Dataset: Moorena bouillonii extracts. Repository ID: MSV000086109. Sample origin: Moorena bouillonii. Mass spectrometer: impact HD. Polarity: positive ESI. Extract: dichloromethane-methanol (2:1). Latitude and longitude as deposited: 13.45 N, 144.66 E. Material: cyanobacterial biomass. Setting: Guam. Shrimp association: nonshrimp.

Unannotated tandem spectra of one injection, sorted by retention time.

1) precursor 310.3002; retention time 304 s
mz: 228.2166; ab: 100
mz: 310.3002; ab: 14
mz: 229.2194; ab: 13
mz: 102.0629; ab: 3

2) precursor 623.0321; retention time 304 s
mz: 623.0316; ab: 100
mz: 540.0042; ab: 80
mz: 477.9864; ab: 30
mz: 558.0157; ab: 25
mz: 475.9908; ab: 17
mz: 393.9638; ab: 17
mz: 455.9833; ab: 13
mz: 413.9715; ab: 11
mz: 415.9669; ab: 11
mz: 541.0067; ab: 9
mz: 331.9452; ab: 8
mz: 351.9518; ab: 6
mz: 457.9800; ab: 5
mz: 289.9322; ab: 5
mz: 478.9839; ab: 4

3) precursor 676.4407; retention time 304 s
mz: 676.4401; ab: 100
mz: 366.1812; ab: 22
mz: 269.1231; ab: 14
mz: 176.0481; ab: 7
mz: 367.1837; ab: 4
mz: 674.4242; ab: 3
mz: 270.1273; ab: 2
mz: 422.2088; ab: 1
mz: 194.0614; ab: 1

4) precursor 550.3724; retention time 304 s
mz: 547.2298; ab: 100
mz: 512.3676; ab: 75
mz: 550.3718; ab: 73
mz: 355.0605; ab: 58
mz: 548.2333; ab: 57
mz: 344.1970; ab: 53
mz: 516.3983; ab: 46
mz: 501.2233; ab: 45
mz: 223.0476; ab: 41
mz: 299.0504; ab: 40
mz: 530.4555; ab: 36
mz: 284.9973; ab: 30
mz: 191.1622; ab: 29
mz: 502.2286; ab: 28
mz: 276.2200; ab: 27
mz: 487.2078; ab: 26
mz: 207.1570; ab: 24
mz: 179.1598; ab: 22
mz: 513.3698; ab: 22
mz: 488.2133; ab: 22
mz: 225.0288; ab: 21
mz: 514.3847; ab: 21

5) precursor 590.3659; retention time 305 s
mz: 590.3651; ab: 100
mz: 548.3185; ab: 48
mz: 366.1811; ab: 34
mz: 269.1236; ab: 22
mz: 380.1615; ab: 22
mz: 476.2948; ab: 21
mz: 308.1363; ab: 16
mz: 549.3209; ab: 15
mz: 324.1318; ab: 14
mz: 176.0480; ab: 10
mz: 344.2110; ab: 8
mz: 367.1852; ab: 6
mz: 477.2982; ab: 6
mz: 458.2838; ab: 6
mz: 530.3077; ab: 5
mz: 381.1646; ab: 5
mz: 194.0607; ab: 4
mz: 550.3240; ab: 4
mz: 362.2235; ab: 4
mz: 227.0738; ab: 3
mz: 270.1261; ab: 3
mz: 309.1404; ab: 3

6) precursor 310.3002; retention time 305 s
mz: 228.2166; ab: 100
mz: 310.2999; ab: 15
mz: 229.2200; ab: 14
mz: 102.0629; ab: 3
mz: 88.0448; ab: 3

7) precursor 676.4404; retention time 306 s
mz: 676.4403; ab: 100
mz: 366.1818; ab: 22
mz: 269.1235; ab: 16
mz: 176.0484; ab: 8
mz: 367.1852; ab: 4
mz: 674.4232; ab: 3
mz: 270.1257; ab: 2
mz: 368.1862; ab: 1
mz: 640.4526; ab: 1
mz: 323.1396; ab: 1
mz: 177.0503; ab: 1
mz: 422.2148; ab: 1
mz: 673.4197; ab: 1
mz: 430.2906; ab: 1

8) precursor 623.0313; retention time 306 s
mz: 623.0313; ab: 100
mz: 540.0037; ab: 87
mz: 477.9851; ab: 32
mz: 558.0153; ab: 28
mz: 475.9903; ab: 18
mz: 393.9645; ab: 18
mz: 455.9832; ab: 16
mz: 415.9669; ab: 12
mz: 413.9717; ab: 11
mz: 541.0073; ab: 9
mz: 331.9437; ab: 9
mz: 351.9520; ab: 6
mz: 289.9323; ab: 5
mz: 457.9785; ab: 5
mz: 353.9465; ab: 4
mz: 478.9837; ab: 4

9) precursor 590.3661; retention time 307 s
mz: 590.3658; ab: 100
mz: 548.3177; ab: 45
mz: 366.1814; ab: 32
mz: 380.1617; ab: 21
mz: 269.1235; ab: 20
mz: 476.2956; ab: 18
mz: 549.3210; ab: 17
mz: 308.1365; ab: 14
mz: 324.1326; ab: 13
mz: 176.0484; ab: 10
mz: 344.2107; ab: 7
mz: 367.1843; ab: 6
mz: 477.2987; ab: 5
mz: 530.3075; ab: 5
mz: 458.2835; ab: 5
mz: 194.0605; ab: 4
mz: 381.1650; ab: 4
mz: 227.0738; ab: 3
mz: 270.1271; ab: 3
mz: 362.2233; ab: 3
mz: 550.3243; ab: 3
mz: 309.1398; ab: 2

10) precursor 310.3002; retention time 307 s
mz: 228.2166; ab: 100
mz: 310.2999; ab: 15
mz: 229.2201; ab: 13
mz: 102.0630; ab: 4
mz: 88.0452; ab: 3

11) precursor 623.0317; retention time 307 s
mz: 623.0314; ab: 100
mz: 540.0043; ab: 80
mz: 477.9861; ab: 32
mz: 558.0153; ab: 26
mz: 475.9904; ab: 18
mz: 393.9646; ab: 17
mz: 455.9836; ab: 17
mz: 413.9716; ab: 12
mz: 415.9672; ab: 10
mz: 541.0052; ab: 10
mz: 331.9452; ab: 7
mz: 351.9508; ab: 6
mz: 289.9315; ab: 5
mz: 457.9785; ab: 5
mz: 353.9481; ab: 4
mz: 559.0179; ab: 4

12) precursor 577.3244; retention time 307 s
mz: 577.3240; ab: 100
mz: 216.0853; ab: 22
mz: 238.0695; ab: 9
mz: 351.1201; ab: 3
mz: 217.0894; ab: 3
mz: 277.0666; ab: 2
mz: 205.0415; ab: 1
mz: 329.1423; ab: 1
mz: 574.4411; ab: 1
mz: 136.0125; ab: 1
mz: 117.0433; ab: 1
mz: 575.3889; ab: 1
mz: 257.1165; ab: 1
mz: 188.0871; ab: 1
mz: 239.0722; ab: 1
mz: 172.0917; ab: 1
mz: 306.1578; ab: 1
mz: 160.0892; ab: 1
mz: 575.4381; ab: 1

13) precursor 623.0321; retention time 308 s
mz: 623.0317; ab: 100
mz: 540.0041; ab: 92
mz: 477.9864; ab: 36
mz: 558.0152; ab: 32
mz: 393.9642; ab: 23
mz: 475.9901; ab: 19
mz: 455.9835; ab: 18
mz: 413.9713; ab: 13
mz: 415.9670; ab: 13
mz: 331.9456; ab: 11
mz: 541.0068; ab: 10
mz: 351.9527; ab: 7
mz: 289.9316; ab: 7
mz: 457.9794; ab: 6
mz: 269.9240; ab: 4
mz: 353.9474; ab: 4
mz: 373.9588; ab: 4
mz: 287.9354; ab: 4
mz: 559.0187; ab: 4
mz: 291.9279; ab: 4
mz: 395.9597; ab: 4
mz: 125.9661; ab: 4

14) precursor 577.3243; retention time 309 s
mz: 577.3238; ab: 100
mz: 216.0851; ab: 19
mz: 238.0695; ab: 9
mz: 351.1227; ab: 3
mz: 277.0667; ab: 3
mz: 217.0881; ab: 2
mz: 574.4426; ab: 1
mz: 239.0741; ab: 1
mz: 257.1160; ab: 1
mz: 542.4150; ab: 1
mz: 544.3919; ab: 1
mz: 575.3945; ab: 1
mz: 117.0434; ab: 1
mz: 188.0870; ab: 1
mz: 329.1414; ab: 1
mz: 205.0413; ab: 1
mz: 256.0775; ab: 1
mz: 191.1604; ab: 1
mz: 172.0920; ab: 1
mz: 100.0837; ab: 1
mz: 306.1556; ab: 1
mz: 488.3690; ab: 1

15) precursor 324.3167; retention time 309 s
mz: 324.3162; ab: 100
mz: 88.0819; ab: 19
mz: 170.1332; ab: 19
mz: 156.1173; ab: 19
mz: 97.0710; ab: 18
mz: 198.1661; ab: 16
mz: 184.1517; ab: 15
mz: 284.2836; ab: 12
mz: 95.0560; ab: 9
mz: 240.2159; ab: 9
mz: 254.2319; ab: 9
mz: 142.1005; ab: 8
mz: 71.0515; ab: 7
mz: 86.0293; ab: 7
mz: 69.0364; ab: 6
mz: 212.1858; ab: 6
mz: 93.0400; ab: 6
mz: 285.2831; ab: 5
mz: 97.0362; ab: 5
mz: 114.0635; ab: 5
mz: 255.2383; ab: 5
mz: 111.0524; ab: 5

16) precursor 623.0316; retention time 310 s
mz: 623.0314; ab: 100
mz: 540.0041; ab: 82
mz: 477.9857; ab: 31
mz: 558.0153; ab: 27
mz: 393.9643; ab: 19
mz: 475.9904; ab: 17
mz: 455.9835; ab: 15
mz: 413.9697; ab: 11
mz: 415.9668; ab: 10
mz: 541.0080; ab: 8
mz: 331.9452; ab: 7
mz: 351.9524; ab: 6
mz: 289.9320; ab: 5
mz: 457.9785; ab: 5
mz: 559.0185; ab: 4

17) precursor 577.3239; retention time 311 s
mz: 577.3238; ab: 100
mz: 216.0852; ab: 25
mz: 238.0691; ab: 10
mz: 217.0899; ab: 4
mz: 351.1227; ab: 4
mz: 542.4163; ab: 3
mz: 257.1154; ab: 2
mz: 574.4427; ab: 2
mz: 277.0680; ab: 2
mz: 144.0566; ab: 2
mz: 543.4169; ab: 2
mz: 575.4453; ab: 1
mz: 205.0402; ab: 1
mz: 575.3672; ab: 1
mz: 239.0759; ab: 1
mz: 329.1374; ab: 1
mz: 117.0425; ab: 1
mz: 105.0454; ab: 1
mz: 306.1605; ab: 1
mz: 534.4039; ab: 1
mz: 172.0919; ab: 1
mz: 157.0795; ab: 1

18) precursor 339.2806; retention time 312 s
mz: 183.1184; ab: 100
mz: 169.1370; ab: 39
mz: 153.1055; ab: 34
mz: 95.0552; ab: 31
mz: 251.2221; ab: 28
mz: 135.0924; ab: 21
mz: 121.0739; ab: 19
mz: 279.2220; ab: 17
mz: 81.0371; ab: 17
mz: 93.0391; ab: 17
mz: 337.3217; ab: 16
mz: 256.2505; ab: 15
mz: 79.0220; ab: 12
mz: 109.0744; ab: 11
mz: 261.2076; ab: 10
mz: 107.0571; ab: 10
mz: 257.2525; ab: 10
mz: 141.1045; ab: 9
mz: 125.0712; ab: 9
mz: 243.1960; ab: 9
mz: 97.0362; ab: 8
mz: 184.1219; ab: 8

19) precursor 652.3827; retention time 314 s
mz: 652.3820; ab: 100
mz: 610.3348; ab: 33
mz: 345.1594; ab: 19
mz: 442.2143; ab: 19
mz: 462.2776; ab: 15
mz: 611.3371; ab: 13
mz: 456.1935; ab: 11
mz: 308.1354; ab: 8
mz: 400.1671; ab: 6
mz: 443.2211; ab: 5
mz: 457.1976; ab: 5
mz: 346.1616; ab: 5
mz: 592.3204; ab: 4
mz: 330.1953; ab: 4
mz: 463.2841; ab: 4
mz: 303.1104; ab: 4
mz: 176.0480; ab: 4
mz: 444.2703; ab: 4
mz: 650.3672; ab: 3
mz: 612.3405; ab: 2
mz: 445.2705; ab: 2
mz: 649.4523; ab: 2

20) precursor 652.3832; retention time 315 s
mz: 652.3827; ab: 100
mz: 610.3351; ab: 33
mz: 345.1581; ab: 19
mz: 442.2155; ab: 17
mz: 462.2775; ab: 16
mz: 611.3375; ab: 14
mz: 456.1959; ab: 11
mz: 308.1375; ab: 9
mz: 443.2183; ab: 7
mz: 400.1675; ab: 6
mz: 444.2675; ab: 5
mz: 330.1943; ab: 5
mz: 592.3240; ab: 4
mz: 346.1632; ab: 4
mz: 463.2837; ab: 4
mz: 303.1100; ab: 4
mz: 612.3408; ab: 4
mz: 457.1982; ab: 3
mz: 176.0486; ab: 3
mz: 194.0603; ab: 2
mz: 348.2085; ab: 2
mz: 593.3302; ab: 2

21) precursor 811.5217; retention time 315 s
mz: 811.5184; ab: 100
mz: 737.4457; ab: 47
mz: 597.3242; ab: 25
mz: 413.2100; ab: 19
mz: 738.4475; ab: 19
mz: 681.4190; ab: 15
mz: 453.2061; ab: 13
mz: 495.2916; ab: 12
mz: 569.2937; ab: 10
mz: 793.5092; ab: 10
mz: 598.3283; ab: 9
mz: 243.0682; ab: 9
mz: 653.3952; ab: 8
mz: 525.3027; ab: 8
mz: 416.3453; ab: 7
mz: 315.0956; ab: 7
mz: 639.3751; ab: 7
mz: 527.2799; ab: 7
mz: 739.4547; ab: 6
mz: 667.4061; ab: 6
mz: 695.4380; ab: 6
mz: 509.2678; ab: 6

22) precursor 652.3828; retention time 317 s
mz: 652.3824; ab: 100
mz: 610.3351; ab: 33
mz: 442.2153; ab: 22
mz: 345.1584; ab: 18
mz: 462.2789; ab: 16
mz: 611.3379; ab: 13
mz: 456.1949; ab: 11
mz: 308.1364; ab: 10
mz: 400.1666; ab: 7
mz: 443.2185; ab: 5
mz: 330.1942; ab: 5
mz: 346.1616; ab: 4
mz: 444.2689; ab: 4
mz: 592.3232; ab: 4
mz: 176.0482; ab: 4
mz: 463.2812; ab: 3
mz: 303.1098; ab: 3
mz: 612.3411; ab: 3
mz: 457.1998; ab: 3
mz: 194.0607; ab: 2
mz: 593.3268; ab: 2
mz: 309.1410; ab: 2

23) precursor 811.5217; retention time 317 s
mz: 811.5215; ab: 100
mz: 737.4469; ab: 84
mz: 738.4496; ab: 38
mz: 453.2047; ab: 21
mz: 495.2885; ab: 18
mz: 597.3249; ab: 14
mz: 413.2089; ab: 11
mz: 243.0689; ab: 10
mz: 739.4537; ab: 10
mz: 569.2930; ab: 10
mz: 793.5116; ab: 10
mz: 527.2810; ab: 7
mz: 509.2711; ab: 7
mz: 653.3853; ab: 7
mz: 416.3449; ab: 6
mz: 794.5152; ab: 6
mz: 667.4030; ab: 5
mz: 681.4195; ab: 5
mz: 725.4465; ab: 5
mz: 525.3044; ab: 5
mz: 598.3242; ab: 5
mz: 584.3148; ab: 4

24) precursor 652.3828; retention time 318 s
mz: 652.3828; ab: 100
mz: 610.3345; ab: 35
mz: 442.2165; ab: 23
mz: 345.1588; ab: 19
mz: 462.2801; ab: 16
mz: 611.3381; ab: 13
mz: 456.1964; ab: 11
mz: 308.1359; ab: 8
mz: 400.1663; ab: 7
mz: 443.2193; ab: 6
mz: 330.1942; ab: 5
mz: 463.2804; ab: 5
mz: 176.0483; ab: 5
mz: 498.3531; ab: 4
mz: 592.3229; ab: 4
mz: 303.1096; ab: 4
mz: 444.2679; ab: 4
mz: 346.1614; ab: 3
mz: 457.1977; ab: 3
mz: 612.3419; ab: 3
mz: 309.1406; ab: 2
mz: 194.0607; ab: 2

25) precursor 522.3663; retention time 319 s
mz: 486.3884; ab: 100
mz: 400.3128; ab: 46
mz: 487.3920; ab: 30
mz: 401.3158; ab: 11
mz: 488.3948; ab: 5

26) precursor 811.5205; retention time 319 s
mz: 811.5208; ab: 100
mz: 737.4487; ab: 61
mz: 495.2904; ab: 30
mz: 738.4512; ab: 22
mz: 569.2914; ab: 19
mz: 597.3255; ab: 18
mz: 453.2067; ab: 16
mz: 413.2089; ab: 14
mz: 243.0699; ab: 14
mz: 793.5076; ab: 11
mz: 637.3940; ab: 9
mz: 681.4186; ab: 8
mz: 584.3151; ab: 8
mz: 653.3857; ab: 8
mz: 496.2924; ab: 8
mz: 509.2737; ab: 7
mz: 598.3298; ab: 7
mz: 486.3892; ab: 7
mz: 695.4351; ab: 6
mz: 416.3424; ab: 6
mz: 667.4053; ab: 6
mz: 739.4519; ab: 6

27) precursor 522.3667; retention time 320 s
mz: 486.3883; ab: 100
mz: 400.3127; ab: 46
mz: 487.3924; ab: 30
mz: 401.3158; ab: 12
mz: 488.3952; ab: 5

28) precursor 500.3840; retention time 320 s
mz: 277.2406; ab: 100
mz: 446.3948; ab: 39
mz: 109.0736; ab: 27
mz: 259.2288; ab: 27
mz: 153.1049; ab: 20
mz: 482.3731; ab: 19
mz: 278.2440; ab: 19
mz: 95.0557; ab: 18
mz: 376.3507; ab: 16
mz: 123.0905; ab: 15
mz: 447.3971; ab: 12
mz: 170.1331; ab: 12
mz: 135.0927; ab: 12
mz: 149.1101; ab: 11
mz: 147.0937; ab: 10
mz: 137.1087; ab: 9
mz: 97.0721; ab: 9
mz: 163.1273; ab: 9
mz: 84.0494; ab: 9
mz: 81.0379; ab: 9
mz: 484.3730; ab: 8
mz: 161.1115; ab: 8

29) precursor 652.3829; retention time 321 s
mz: 652.3824; ab: 100
mz: 610.3358; ab: 37
mz: 442.2150; ab: 23
mz: 462.2792; ab: 18
mz: 345.1585; ab: 18
mz: 611.3375; ab: 14
mz: 456.1945; ab: 14
mz: 308.1363; ab: 11
mz: 400.1697; ab: 7
mz: 443.2186; ab: 7
mz: 330.1965; ab: 6
mz: 463.2812; ab: 5
mz: 346.1605; ab: 5
mz: 444.2704; ab: 5
mz: 303.1094; ab: 4
mz: 457.1991; ab: 4
mz: 176.0475; ab: 4
mz: 592.3228; ab: 4
mz: 194.0596; ab: 4
mz: 348.2061; ab: 3
mz: 401.1696; ab: 3
mz: 612.3431; ab: 3

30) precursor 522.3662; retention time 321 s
mz: 486.3885; ab: 100
mz: 400.3124; ab: 49
mz: 487.3916; ab: 30
mz: 401.3160; ab: 13
mz: 488.3954; ab: 5
